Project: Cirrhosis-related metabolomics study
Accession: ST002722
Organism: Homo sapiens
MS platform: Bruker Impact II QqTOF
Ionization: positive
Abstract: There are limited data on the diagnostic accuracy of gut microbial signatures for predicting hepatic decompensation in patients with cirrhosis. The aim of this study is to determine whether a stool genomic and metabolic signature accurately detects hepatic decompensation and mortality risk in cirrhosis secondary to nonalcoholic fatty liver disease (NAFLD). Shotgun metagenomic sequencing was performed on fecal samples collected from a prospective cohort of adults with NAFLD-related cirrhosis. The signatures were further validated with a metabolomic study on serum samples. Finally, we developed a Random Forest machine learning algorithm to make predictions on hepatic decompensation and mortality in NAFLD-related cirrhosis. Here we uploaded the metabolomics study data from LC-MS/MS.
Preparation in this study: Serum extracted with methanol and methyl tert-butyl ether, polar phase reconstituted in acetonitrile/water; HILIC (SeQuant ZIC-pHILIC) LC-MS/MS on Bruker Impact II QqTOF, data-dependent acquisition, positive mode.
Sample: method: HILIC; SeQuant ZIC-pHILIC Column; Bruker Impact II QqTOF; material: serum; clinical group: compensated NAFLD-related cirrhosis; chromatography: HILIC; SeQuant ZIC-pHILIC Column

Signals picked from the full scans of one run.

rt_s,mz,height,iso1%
252,751.325,1.9e3,-
252,824.176,1.8e3,-
252,838.783,1.8e3,-
252,800.759,1.7e3,-
252,809.764,1.6e3,-
252,733.682,1.6e3,79
252,772.135,1.6e3,-
252,804.557,1.4e3,-
252,847.389,1.4e3,-
252,727.711,1.4e3,-
252,798.358,1.4e3,-
252,782.458,1.4e3,-
252,725.108,1.4e3,-
252,777.942,1.3e3,-
252,873.606,1.3e3,-
252,832.784,1.3e3,-
252,807.159,1.2e3,-
252,772.706,1.2e3,-
252,675.144,1.2e3,-
252,766.333,1.2e3,-
252,858.589,1.1e3,-
252,897.624,1.1e3,-
252,871.201,1.1e3,-
252,873.809,1.1e3,-
252,718.504,1.0e3,84
252,871.003,9.9e2,-
252,836.381,9.8e2,-
252,697.158,9.7e2,-
252,811.968,9.6e2,-
252,701.821,8.8e2,-
252,817.770,8.7e2,-
252,847.195,8.2e2,-
255,301.118,2.3e3,-
255,821.371,2.2e3,-
255,777.345,2.1e3,-
255,765.935,2.0e3,-
255,751.128,2.0e3,-
255,815.767,1.9e3,-
255,467.348,1.9e3,-
255,824.568,1.8e3,-
